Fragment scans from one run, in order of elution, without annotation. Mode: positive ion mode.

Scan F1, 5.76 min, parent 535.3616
top [> 60 %]: 535.361. mid [5–25 %]: 105.073, 123.082, 239.126, 246.893, 257.073, 284.189, 307.701, 327.239, 360.084, 372.241, 388.142, 398.979, 435.182, 457.861, 491.730, 513.662, 515.350, 518.279, 533.360. low [≤ 5 %]: 323.811, 460.344.

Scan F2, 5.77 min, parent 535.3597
top [> 60 %]: 535.359. mid [5–25 %]: 93.071, 118.085, 143.084, 144.082, 267.162, 327.254, 344.191, 385.185, 431.232, 437.183, 438.990, 442.194, 468.518, 482.177, 483.225, 495.063, 515.368, 521.258, 533.043, 533.284, 533.386.

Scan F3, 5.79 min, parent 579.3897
top [> 60 %]: 579.383. mid [5–25 %]: 89.059, 170.122, 182.122, 209.114, 213.064, 213.110, 255.005, 272.239, 273.030, 399.079, 402.168, 425.177, 436.241, 439.418, 497.184, 511.285, 513.011, 517.285, 559.238, 576.336, 577.349.

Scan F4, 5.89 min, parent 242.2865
top [> 60 %]: 242.287. mid [5–25 %]: 134.012, 187.171, 209.122, 231.010.

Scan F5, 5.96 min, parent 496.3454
top [> 60 %]: 184.073, 496.341. mid [5–25 %]: 81.071, 107.079, 123.079, 125.064, 177.000, 185.079, 195.005, 239.081, 300.134, 326.270, 342.687, 349.129, 373.179, 394.128, 399.111, 416.705, 419.218, 437.201, 442.181, 484.726.

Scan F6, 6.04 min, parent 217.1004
top [> 60 %]: 132.053, 182.117, 205.130. high [25–60 %]: 133.929, 151.942.

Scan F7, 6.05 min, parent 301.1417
top [> 60 %]: 301.143. mid [5–25 %]: 99.045, 103.046, 111.119, 170.079, 171.015, 189.014, 201.140, 217.067, 230.996, 240.237, 243.294, 245.078, 245.235, 280.138, 283.175, 299.145, 299.193. low [≤ 5 %]: 257.252.

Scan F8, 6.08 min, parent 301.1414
top [> 60 %]: 301.144. high [25–60 %]: 299.179. mid [5–25 %]: 132.976, 183.020, 183.135, 202.966, 235.078, 279.169, 280.073, 283.174, 283.286, 297.074, 299.280.

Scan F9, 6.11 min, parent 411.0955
top [> 60 %]: 411.096. mid [5–25 %]: 79.062, 97.064, 153.126, 167.145, 193.040, 194.007, 213.029, 219.131, 247.928, 269.194, 289.088, 290.167, 304.815, 306.144, 331.189, 338.106, 352.190, 353.199, 373.048, 377.664, 409.092.

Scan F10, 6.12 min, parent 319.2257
top [> 60 %]: 319.224. mid [5–25 %]: 105.035, 107.083, 168.990, 221.146, 247.114, 250.217, 260.085, 269.205, 283.127, 296.922, 298.031, 299.200, 317.124, 317.157, 317.203. low [≤ 5 %]: 143.074, 186.916, 201.157, 203.178, 293.117, 308.209.

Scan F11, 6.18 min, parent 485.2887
top [> 60 %]: 485.289. mid [5–25 %]: 95.083, 107.086, 154.931, 155.099, 166.092, 167.021, 191.028, 223.065, 227.065, 233.108, 236.214, 237.182, 251.143, 327.126, 327.285, 335.187, 395.207, 399.184, 467.307, 469.353, 483.290.

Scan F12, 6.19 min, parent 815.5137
top [> 60 %]: 815.510. mid [5–25 %]: 259.183, 397.312. low [≤ 5 %]: 237.094, 365.177, 419.223, 497.318, 555.390, 562.147, 599.686, 615.391, 666.516, 683.042, 683.293, 729.410, 750.019, 773.077, 795.506, 798.306, 798.840, 811.439, 814.008.

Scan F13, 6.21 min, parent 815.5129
top [> 60 %]: 815.511. mid [5–25 %]: 195.078, 231.026, 260.124, 287.144, 325.181, 353.226, 377.031, 465.974, 479.210, 499.198, 509.253, 579.027, 583.012, 646.713, 701.161, 728.783, 729.397, 730.400, 770.263, 792.020, 813.438.

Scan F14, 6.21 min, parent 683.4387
top [> 60 %]: 683.434. mid [5–25 %]: 184.075, 276.117, 500.945, 548.035, 557.334, 624.258, 681.450. low [≤ 5 %]: 81.074, 246.087, 262.965, 265.177, 292.986, 358.877, 395.211, 398.239, 435.164, 529.078, 554.650, 558.281, 582.682, 623.423.

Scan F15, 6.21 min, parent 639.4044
top [> 60 %]: 639.413. mid [5–25 %]: 176.111, 184.072, 212.119, 251.143, 252.973, 266.180, 279.005, 280.178, 282.169, 297.039, 301.074, 365.267, 366.963, 375.243, 445.168, 507.007, 538.501, 547.157, 582.471, 605.294, 629.516.

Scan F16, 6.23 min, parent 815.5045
top [> 60 %]: 815.514. mid [5–25 %]: 124.988, 159.000, 214.122, 227.056, 229.951, 233.156, 241.064, 253.782, 291.245, 339.919, 433.228, 481.354, 534.338, 535.133, 580.581, 585.654, 629.567, 715.422, 758.593, 813.594, 813.812.

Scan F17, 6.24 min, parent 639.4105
top [> 60 %]: 639.409. low [≤ 5 %]: 95.047, 118.079, 139.120, 199.079, 211.150, 226.172, 233.186, 291.184, 303.328, 324.916, 339.190, 341.233, 342.202, 354.220, 380.320, 389.253, 419.209, 432.155, 449.996, 547.284, 553.339.

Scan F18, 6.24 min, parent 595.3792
top [> 60 %]: 595.382. mid [5–25 %]: 173.043, 184.078, 331.164, 509.269, 565.294, 592.372. low [≤ 5 %]: 159.114, 171.118, 177.050, 287.144, 375.244, 403.249, 409.268, 415.302, 415.481, 417.225, 424.250, 442.009, 485.253, 579.364, 593.352.

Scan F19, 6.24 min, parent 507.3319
top [> 60 %]: 507.329. mid [5–25 %]: 133.092, 165.009, 173.915, 177.014, 184.075, 195.140, 199.110, 220.092, 258.999, 266.967, 300.134, 356.210, 371.194, 371.220, 387.261, 402.216, 422.229, 461.189, 472.042, 505.230, 505.341.

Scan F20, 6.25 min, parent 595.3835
top [> 60 %]: 595.381. mid [5–25 %]: 133.086, 184.075, 192.007, 215.261, 371.224, 395.065, 413.355, 438.028, 474.127, 509.279, 547.196, 593.686, 593.855. low [≤ 5 %]: 149.097, 197.138, 262.101, 280.894, 337.119, 459.071, 517.506, 525.196.

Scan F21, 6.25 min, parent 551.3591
top [> 60 %]: 551.359. mid [5–25 %]: 133.088, 164.126, 277.002, 377.216, 446.759, 455.666, 494.907, 508.532, 515.175, 518.308, 549.302. low [≤ 5 %]: 91.037, 242.068, 341.042, 359.266, 479.726, 497.967, 512.355, 535.362, 535.624, 545.213.

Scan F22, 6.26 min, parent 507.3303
top [> 60 %]: 507.326. mid [5–25 %]: 99.989, 155.061, 166.088, 175.973, 220.036, 307.142, 307.213, 362.014, 371.233, 382.044, 390.033, 394.976, 415.150, 422.220, 446.252, 455.246, 486.042, 493.122. low [≤ 5 %]: 307.738, 316.238, 459.220.

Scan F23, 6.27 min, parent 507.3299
top [> 60 %]: 507.330. mid [5–25 %]: 151.071, 254.990, 257.159, 381.179, 489.292, 504.787, 505.322. low [≤ 5 %]: 93.070, 135.038, 165.119, 251.017, 318.156, 335.004, 343.143, 385.188, 399.110, 408.205, 420.001, 424.102, 485.251, 500.882.

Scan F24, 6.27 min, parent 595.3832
top [> 60 %]: 595.379. mid [5–25 %]: 243.111, 468.935, 522.709, 593.335. low [≤ 5 %]: 143.049, 163.085, 169.004, 187.149, 191.971, 327.167, 328.226, 344.106, 426.170, 435.043, 443.140, 459.992, 464.250, 489.214, 509.272, 547.360, 573.236.

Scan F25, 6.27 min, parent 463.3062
top [> 60 %]: 463.305. mid [5–25 %]: 133.100, 172.114, 177.013, 181.098, 184.076, 216.003, 233.076, 240.984, 259.176, 292.140, 318.967, 376.176, 381.182, 412.673, 413.681, 415.143, 420.086, 432.025, 443.309, 446.251, 461.326.

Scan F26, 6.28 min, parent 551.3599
top [> 60 %]: 551.355. mid [5–25 %]: 119.089, 127.073, 199.124, 202.082, 288.138, 353.200, 387.172, 417.056, 423.029, 470.967, 483.256, 532.371. low [≤ 5 %]: 173.048, 193.084, 272.155, 280.921, 373.224, 392.924, 409.319, 430.118, 454.138.

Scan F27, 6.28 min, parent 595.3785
top [> 60 %]: 595.382. mid [5–25 %]: 131.051, 228.161, 245.125, 277.039, 281.019, 285.262, 319.958, 350.227, 435.215, 437.272, 455.721, 455.945, 479.210, 491.907, 508.761, 519.280, 522.989, 523.129, 529.104, 547.377, 582.837.

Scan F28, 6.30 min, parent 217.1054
top [> 60 %]: 217.104. mid [5–25 %]: 199.137, 203.095, 205.841, 215.113. low [≤ 5 %]: 84.956, 182.107.

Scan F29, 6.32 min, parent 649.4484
top [> 60 %]: 649.449. mid [5–25 %]: 184.071, 227.113, 295.052, 297.969, 355.199, 418.258, 442.224, 457.205, 465.353, 467.353, 475.282, 521.815, 535.199, 563.975, 569.197, 595.517, 597.062, 607.238, 619.355, 647.374, 647.410.

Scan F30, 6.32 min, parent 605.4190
top [> 60 %]: 605.422. mid [5–25 %]: 89.044, 120.026, 159.115, 261.143, 277.098, 310.166, 317.174, 343.182, 382.130, 393.278, 420.285, 424.272, 428.346, 432.119, 445.115, 465.562, 487.690, 531.533, 568.370, 602.089, 602.371.

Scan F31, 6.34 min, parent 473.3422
top [> 60 %]: 473.346. mid [5–25 %]: 136.088, 187.108, 207.079, 275.180, 279.222, 289.214, 315.108, 315.813, 358.042, 367.144, 377.208, 383.240, 392.175, 393.171, 407.154, 431.106, 439.290, 442.248, 452.995, 455.348, 463.126.

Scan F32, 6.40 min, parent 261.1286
top [> 60 %]: 261.132. mid [5–25 %]: 184.022, 192.123, 237.017, 248.132.

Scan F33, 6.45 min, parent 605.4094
top [> 60 %]: 605.401. mid [5–25 %]: 121.102, 161.098, 317.168, 321.191, 322.262, 331.017, 346.962, 370.997, 400.865, 564.391, 602.361, 603.339, 603.375. low [≤ 5 %]: 99.083, 193.128, 218.126, 283.090, 315.156, 427.355, 573.066, 602.399.

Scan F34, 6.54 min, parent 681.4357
top [> 60 %]: 681.432. mid [5–25 %]: 161.090, 184.084, 367.351, 411.082, 493.330, 509.326, 536.289, 580.053, 634.183, 679.424. low [≤ 5 %]: 220.912, 285.134, 500.263, 517.405, 590.334, 591.146, 594.091, 623.824, 663.408, 664.432, 679.354.

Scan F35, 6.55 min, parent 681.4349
top [> 60 %]: 681.430. mid [5–25 %]: 216.990, 256.993, 343.226, 370.719, 417.316, 437.133, 452.803, 517.047, 570.290, 595.033, 622.390, 665.366, 671.585, 678.450, 679.412. low [≤ 5 %]: 231.175, 255.090, 291.146, 509.217, 573.165, 623.422.

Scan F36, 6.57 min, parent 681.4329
top [> 60 %]: 681.432. mid [5–25 %]: 419.139, 551.385, 585.236, 679.433. low [≤ 5 %]: 123.115, 136.918, 209.113, 239.046, 291.251, 293.222, 324.794, 326.898, 439.235, 445.907, 476.971, 493.271, 493.335, 534.705, 567.701, 588.190, 665.392.

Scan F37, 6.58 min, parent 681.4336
top [> 60 %]: 681.430. mid [5–25 %]: 435.319, 645.382, 679.422, 679.461. low [≤ 5 %]: 217.150, 221.039, 234.157, 268.999, 281.195, 310.183, 387.320, 395.107, 435.206, 436.202, 452.967, 462.144, 481.404, 501.022, 514.293, 665.409, 674.474.

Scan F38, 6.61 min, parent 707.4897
top [> 60 %]: 707.497. mid [5–25 %]: 147.086, 163.069, 258.088, 380.252, 402.064, 463.038, 494.252, 585.060, 628.752, 639.025, 643.024, 644.008, 644.984, 664.334, 693.464, 704.425, 705.372, 705.424, 705.511. low [≤ 5 %]: 467.285, 696.715.

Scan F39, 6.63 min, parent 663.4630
top [> 60 %]: 663.461. mid [5–25 %]: 184.074, 313.060, 487.332, 661.386. low [≤ 5 %]: 121.099, 133.078, 228.118, 289.147, 333.188, 381.349, 482.367, 496.106, 498.307, 546.331, 573.031, 599.190, 625.356, 634.045, 645.349, 660.391, 660.527.

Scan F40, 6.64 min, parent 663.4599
top [> 60 %]: 663.470. mid [5–25 %]: 184.074, 213.120, 277.016, 329.189, 378.944, 408.941, 482.059, 501.803, 609.603, 622.023, 661.366. low [≤ 5 %]: 175.108, 267.072, 267.212, 377.261, 480.109, 497.301, 533.157, 643.476, 650.361, 661.735.

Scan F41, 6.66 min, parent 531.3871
top [> 60 %]: 531.388. mid [5–25 %]: 93.071, 133.085, 156.066, 184.075, 199.022, 261.259, 276.161, 316.102, 333.990, 350.967, 354.964, 373.295, 394.325, 396.780, 403.347, 452.321, 461.269, 489.742, 493.241, 528.351. low [≤ 5 %]: 383.164.

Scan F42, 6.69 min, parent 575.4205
top [> 60 %]: 575.413. high [25–60 %]: 413.381. mid [5–25 %]: 161.134, 291.232, 393.358, 395.371, 396.368, 415.384, 493.315, 573.450. low [≤ 5 %]: 227.184, 245.152, 322.074, 334.177, 393.213, 397.405, 414.388, 467.223, 473.253, 503.208, 557.423, 572.025.

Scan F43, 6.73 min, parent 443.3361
top [> 60 %]: 443.339. mid [5–25 %]: 121.095, 156.147, 181.114, 201.116, 369.255, 401.307, 405.305, 425.341, 426.200, 433.484, 441.190, 441.303, 441.344. low [≤ 5 %]: 93.066, 190.130, 283.234, 329.318, 357.975, 379.120, 399.055, 407.327.

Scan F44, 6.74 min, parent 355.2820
top [> 60 %]: 355.284. high [25–60 %]: 331.305. mid [5–25 %]: 77.007, 97.099, 99.088, 117.039, 117.085, 118.070, 119.082, 179.182, 181.080, 313.285, 353.194. low [≤ 5 %]: 117.069, 131.090, 147.084, 189.166, 244.899, 332.040, 333.307, 335.171, 336.291.

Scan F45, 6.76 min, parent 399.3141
top [> 60 %]: 399.309. mid [5–25 %]: 137.134, 139.150, 146.095, 147.120, 175.016, 188.972, 206.017, 231.079, 316.948, 322.162, 342.193, 348.993, 358.993, 367.257, 373.197, 381.242, 381.273, 397.089, 397.230, 397.274, 397.333.

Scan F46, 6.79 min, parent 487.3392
top [> 60 %]: 469.331. high [25–60 %]: 470.336, 485.323. mid [5–25 %]: 168.101, 172.122, 249.144, 260.151, 271.086, 325.103, 381.242, 405.371, 424.342, 427.369, 428.322, 429.039, 431.247, 439.323, 441.351, 451.328, 471.328, 485.114, 485.371.

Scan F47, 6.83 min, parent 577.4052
top [> 60 %]: 397.347. high [25–60 %]: 398.347. mid [5–25 %]: 252.957, 398.395, 399.354, 446.350, 541.284, 556.329, 575.426. low [≤ 5 %]: 159.117, 198.008, 217.099, 237.060, 255.007, 293.051, 296.249, 397.959, 452.219, 475.949, 520.319, 542.281, 567.315.

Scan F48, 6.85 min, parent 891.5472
top [> 60 %]: 891.548. mid [5–25 %]: 100.947, 189.008, 209.009, 331.101, 339.139, 463.248, 471.275, 481.323, 483.356, 493.306, 509.323, 523.273, 622.031, 631.301, 743.191, 771.098, 789.804, 869.550, 875.714, 889.520, 889.636.

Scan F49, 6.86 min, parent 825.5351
top [> 60 %]: 825.533. mid [5–25 %]: 131.086, 133.103, 245.222, 295.155, 351.255, 402.905, 404.148, 547.273, 557.380, 631.323, 667.365, 747.048, 807.323, 823.528, 823.704. low [≤ 5 %]: 245.998, 351.216, 367.274, 383.278, 497.345, 507.391.

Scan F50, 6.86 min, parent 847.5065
top [> 60 %]: 847.516. mid [5–25 %]: 165.116, 343.292, 390.322, 573.125, 726.448, 843.560. low [≤ 5 %]: 125.015, 133.059, 164.920, 184.013, 184.073, 309.222, 355.076, 374.310, 377.335, 476.295, 521.251, 680.048, 712.249, 716.211, 807.272.

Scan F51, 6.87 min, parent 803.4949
top [> 60 %]: 803.496. mid [5–25 %]: 169.071, 409.760, 512.280, 597.281. low [≤ 5 %]: 127.076, 133.086, 203.052, 225.113, 283.028, 352.279, 361.906, 433.336, 533.161, 541.353, 549.075, 605.331, 711.264, 731.402, 753.473, 782.485, 801.089.

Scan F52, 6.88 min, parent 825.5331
top [> 60 %]: 825.534. mid [5–25 %]: 141.124, 184.077, 247.930, 260.120, 351.266, 413.224, 419.221, 438.320, 491.037, 603.243, 611.312, 635.228, 682.391, 709.410, 732.417, 737.474, 741.359, 790.489. low [≤ 5 %]: 163.116, 221.137, 276.939.

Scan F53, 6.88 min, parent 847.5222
top [> 60 %]: 847.516. mid [5–25 %]: 107.088, 109.060, 132.996, 161.096, 163.119, 177.113, 240.181, 257.064, 283.165, 343.219, 351.660, 372.197, 419.224, 442.970, 454.092, 531.920, 532.343, 566.367, 613.247, 728.074, 768.125.

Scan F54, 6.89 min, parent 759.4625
top [> 60 %]: 759.467. mid [5–25 %]: 125.099, 140.080, 165.013, 205.043, 207.146, 622.113, 755.483. low [≤ 5 %]: 115.066, 179.107, 235.039, 263.166, 271.007, 428.938, 449.257, 463.252, 487.238, 501.331, 517.064, 583.360, 619.414, 729.194.

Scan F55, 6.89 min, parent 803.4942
top [> 60 %]: 803.492. mid [5–25 %]: 395.356, 424.213, 475.294, 604.900, 744.429, 785.589. low [≤ 5 %]: 119.080, 184.065, 243.122, 290.983, 319.217, 323.234, 355.220, 387.997, 413.372, 441.988, 475.020, 504.201, 598.404, 619.412, 619.544.

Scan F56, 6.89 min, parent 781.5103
top [> 60 %]: 781.499. mid [5–25 %]: 87.043, 109.100, 133.006, 133.101, 135.078, 145.101, 269.101, 273.190, 291.200, 363.350, 392.215, 409.312, 455.240, 456.954, 501.355, 519.341, 521.436, 568.042, 614.558, 690.345, 743.420.

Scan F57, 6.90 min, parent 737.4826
top [> 60 %]: 737.481. mid [5–25 %]: 371.289, 423.196, 734.448, 735.511. low [≤ 5 %]: 89.065, 123.072, 133.103, 150.101, 233.057, 261.072, 317.241, 327.198, 368.214, 402.025, 415.260, 623.428, 668.421, 679.394, 715.180, 735.368, 735.568.

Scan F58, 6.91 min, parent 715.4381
top [> 60 %]: 715.438. mid [5–25 %]: 160.044, 201.128, 203.143, 503.314, 676.468, 697.483, 712.135. low [≤ 5 %]: 89.057, 227.127, 241.079, 326.209, 355.206, 360.059, 415.285, 517.252, 537.179, 563.231, 591.276, 653.435, 656.378, 713.386.

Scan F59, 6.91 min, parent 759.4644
top [> 60 %]: 759.467. mid [5–25 %]: 347.225, 457.150, 625.051, 742.537, 755.435. low [≤ 5 %]: 89.060, 131.044, 255.129, 267.070, 283.085, 311.223, 407.152, 511.213, 554.962, 589.322, 616.194, 696.306, 715.399, 739.969, 756.558, 757.462.

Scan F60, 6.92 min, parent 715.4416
top [> 60 %]: 715.437. mid [5–25 %]: 117.092, 168.108, 284.936, 315.204, 407.160, 421.246, 551.831, 678.843, 713.463. low [≤ 5 %]: 80.948, 131.069, 177.014, 299.037, 361.233, 407.292, 409.221, 577.451, 638.522, 647.370, 687.284, 689.802.
